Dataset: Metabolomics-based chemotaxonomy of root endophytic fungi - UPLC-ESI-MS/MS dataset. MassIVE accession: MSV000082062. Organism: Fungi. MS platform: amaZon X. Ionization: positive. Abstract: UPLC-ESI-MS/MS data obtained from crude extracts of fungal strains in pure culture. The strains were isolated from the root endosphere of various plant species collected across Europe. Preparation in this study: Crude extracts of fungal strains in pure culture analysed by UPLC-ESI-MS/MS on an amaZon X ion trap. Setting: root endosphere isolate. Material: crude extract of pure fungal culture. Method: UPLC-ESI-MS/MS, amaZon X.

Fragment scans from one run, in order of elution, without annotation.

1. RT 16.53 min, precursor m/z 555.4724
238.866	24
283.063	28
347.027	34
361.106	46
371.212	28
407.978	87
408.936	23
409.186	26
423.197	55
467.259	34
483.242	31
493.286	59
511.212	100
512.085	29
537.282	42
538.367	27
539.324	29
553.236	38

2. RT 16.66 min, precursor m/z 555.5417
175.115	36
213.053	19
303.099	30
307.147	21
327.168	36
347.197	51
408.025	100
409.106	33
455.022	26
483.455	19
493.208	24
508.667	20
511.230	65
512.234	52
523.411	42
536.350	23
537.234	25
537.781	19

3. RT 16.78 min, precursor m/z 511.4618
271.116	16
283.045	50
303.071	21
327.134	100
340.210	14
399.273	24
423.235	37
434.399	11
441.966	16
465.297	65
467.251	65
468.194	34
476.091	18
478.301	13
492.488	12
493.200	18
494.373	27
495.217	34

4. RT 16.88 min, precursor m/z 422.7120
134.101	18
148.120	12
296.179	4
322.274	10
323.225	3
336.264	100
337.261	32
338.242	4
350.206	8
350.360	3
351.247	5

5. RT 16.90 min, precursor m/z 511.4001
215.029	17
259.114	18
283.112	100
284.056	19
303.070	44
313.133	20
327.174	53
380.272	19
381.178	26
397.304	19
406.053	24
449.309	28
464.477	17
465.186	40
467.148	98
491.196	20
493.272	51
495.285	18

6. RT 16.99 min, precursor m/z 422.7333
134.104	6
148.136	12
296.214	3
322.231	11
323.286	5
336.276	100
337.281	30
338.254	4
350.339	11
351.251	10
364.278	5

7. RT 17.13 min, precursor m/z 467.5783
147.071	22
185.013	22
239.073	100
243.012	22
259.071	40
282.974	24
283.152	21
327.166	19
337.042	20
339.115	42
354.991	35
400.325	26
421.283	93
423.201	27
423.383	23
451.265	45
451.438	22
452.307	24

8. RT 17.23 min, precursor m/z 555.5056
222.137	14
226.991	13
347.212	20
351.908	11
353.174	14
371.262	28
408.015	51
409.045	16
431.303	17
445.334	15
467.178	14
480.115	12
493.303	18
509.289	21
511.303	100
536.201	16
537.272	28
539.232	16

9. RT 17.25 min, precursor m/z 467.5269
186.022	19
239.102	100
243.181	28
259.148	35
283.200	67
311.093	50
337.164	29
339.193	54
341.173	24
354.945	68
409.355	21
421.315	87
421.952	21
422.309	28
423.126	56
449.383	44
451.278	75
463.296	23

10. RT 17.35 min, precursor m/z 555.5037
269.085	11
327.073	19
347.122	31
371.320	11
405.206	11
407.994	53
414.209	12
423.204	30
424.128	13
467.272	26
468.197	11
493.206	26
494.204	10
509.835	12
511.248	100
537.116	21
537.260	12
540.330	15

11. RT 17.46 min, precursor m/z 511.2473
215.034	16
217.049	21
256.290	23
283.091	92
303.211	39
327.113	51
335.115	18
368.963	18
423.107	18
424.119	20
449.292	16
450.244	19
465.163	20
467.174	100
469.238	25
493.300	46
495.342	41
509.271	17

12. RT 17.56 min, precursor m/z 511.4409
254.254	30
256.299	21
257.123	18
283.166	100
303.082	31
327.174	75
391.434	19
439.170	22
451.371	17
465.167	31
465.960	24
467.206	68
468.209	36
470.116	22
492.253	25
493.371	89
494.198	36
495.241	73

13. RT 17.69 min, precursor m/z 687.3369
355.000	23
406.147	22
428.958	35
430.013	100
431.008	83
431.983	19
433.139	26
493.330	26
538.217	22
599.217	23
600.223	100
625.274	41
643.330	75
644.293	21
668.471	32
669.413	27
682.474	29
685.396	38

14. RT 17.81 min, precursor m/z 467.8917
161.167	37
212.970	45
251.071	43
300.196	67
326.139	38
327.109	100
335.084	73
338.733	44
339.142	93
380.242	39
381.202	41
387.289	39
420.204	39
426.211	40
445.236	73
450.479	40
451.261	58
463.535	41

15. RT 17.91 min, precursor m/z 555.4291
371.201	38
379.142	20
407.954	21
493.022	20
494.202	39
494.772	27
498.806	19
511.195	100
512.234	35
513.255	20
523.616	32
531.562	22
533.447	30
536.295	26
536.502	30
539.107	34
545.230	25
546.713	23

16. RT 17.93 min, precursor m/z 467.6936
184.938	33
239.038	25
271.170	25
274.088	23
283.195	26
300.203	38
335.065	29
338.192	24
339.152	100
341.159	24
445.254	38
445.823	26
446.227	32
451.301	29
463.493	44
463.796	40
464.121	24
465.501	34

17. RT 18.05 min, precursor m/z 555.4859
371.133	27
405.141	25
455.861	31
504.491	27
507.116	43
510.177	26
511.189	92
512.250	36
518.115	24
527.866	24
535.256	50
535.694	74
536.491	100
537.425	88
538.284	28
545.487	26
547.829	43
551.922	28

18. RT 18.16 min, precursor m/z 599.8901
261.089	49
287.154	39
413.022	68
501.205	55
509.513	47
525.445	78
526.357	47
527.425	60
543.492	98
544.383	36
545.388	55
576.991	62
578.876	100
580.230	48
580.928	42
581.350	64
591.422	46
596.645	52

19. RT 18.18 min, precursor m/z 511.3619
243.074	33
327.149	50
419.264	35
461.772	33
467.266	51
469.098	40
471.080	44
471.745	35
485.050	100
489.308	72
491.184	41
491.714	68
492.216	79
493.562	38
495.843	42
501.595	42
504.231	43
509.555	34

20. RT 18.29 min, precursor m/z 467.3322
283.209	46
361.106	35
380.060	41
423.231	61
425.181	38
442.745	35
445.174	29
445.445	37
445.988	61
447.358	77
449.242	31
450.086	36
462.142	57
463.019	47
463.518	46
463.858	37
465.174	100
465.672	76

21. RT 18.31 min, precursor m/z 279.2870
105.059	14
121.108	66
135.140	19
149.094	43
157.018	16
171.091	77
173.094	13
177.092	17
181.133	18
191.023	23
205.087	23
207.081	13
208.076	100
208.963	31
234.036	17
235.175	13
259.927	14
264.054	80

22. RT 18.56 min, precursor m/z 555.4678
331.106	20
362.941	22
423.220	24
455.180	34
455.461	19
473.500	18
476.379	23
481.219	21
494.699	25
497.184	19
511.259	100
512.227	32
523.640	20
527.461	24
532.969	19
534.201	21
535.334	19
537.184	31

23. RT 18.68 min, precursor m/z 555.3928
361.181	22
361.804	30
441.778	20
449.181	33
467.223	20
493.116	22
496.150	23
510.002	31
510.979	21
511.227	100
517.483	20
523.474	20
528.348	21
532.608	27
533.597	22
535.540	19
536.221	38
540.834	36

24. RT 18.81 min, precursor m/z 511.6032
467.189	100
473.560	40
473.983	43
476.859	40
478.738	41
480.022	44
482.809	66
485.749	45
488.703	98
489.216	40
491.664	53
491.981	46
492.413	96
493.049	44
494.930	43
497.268	45
502.312	46
504.430	58

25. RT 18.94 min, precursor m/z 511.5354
246.960	38
398.900	51
435.115	57
451.028	47
452.109	52
464.968	43
467.088	100
467.279	68
468.208	38
484.915	48
485.361	46
487.110	42
491.980	73
492.185	95
493.191	81
493.991	88
500.851	41
506.951	55

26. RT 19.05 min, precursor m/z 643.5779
578.053	26
579.209	34
581.428	43
595.804	43
596.630	52
597.969	47
599.116	82
599.313	44
608.772	50
611.991	100
612.309	64
615.803	22
618.276	39
625.178	42
625.834	45
626.424	58
637.054	28
638.022	65

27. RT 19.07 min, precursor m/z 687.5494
210.081	61
228.053	36
429.960	62
511.960	33
556.323	57
578.678	55
586.168	35
595.460	34
597.460	34
601.116	71
645.053	45
645.909	100
654.546	40
666.991	42
669.147	31
669.433	32
670.365	59
673.149	69

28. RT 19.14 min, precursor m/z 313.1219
107.147	39
109.080	50
121.133	100
139.084	33
149.053	79
150.870	34
159.022	33
172.178	63
219.178	41
236.026	36
237.236	100
238.272	33
250.022	33
257.200	36
267.928	51
295.102	42
296.786	59
310.702	50

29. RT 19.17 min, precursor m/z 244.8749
105.134	14
117.079	31
120.094	84
131.139	23
163.084	11
165.031	13
171.070	12
173.032	20
185.179	18
186.239	20
187.139	15
199.089	100
201.125	16
206.116	12
215.114	19
217.106	51
225.178	10
227.097	40

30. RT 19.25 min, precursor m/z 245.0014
119.159	18
121.116	20
131.056	20
143.115	22
157.022	15
160.928	16
173.113	16
181.070	18
185.074	21
198.064	15
199.093	100
200.998	35
202.853	25
209.127	50
214.968	17
217.112	73
227.153	49
242.117	16
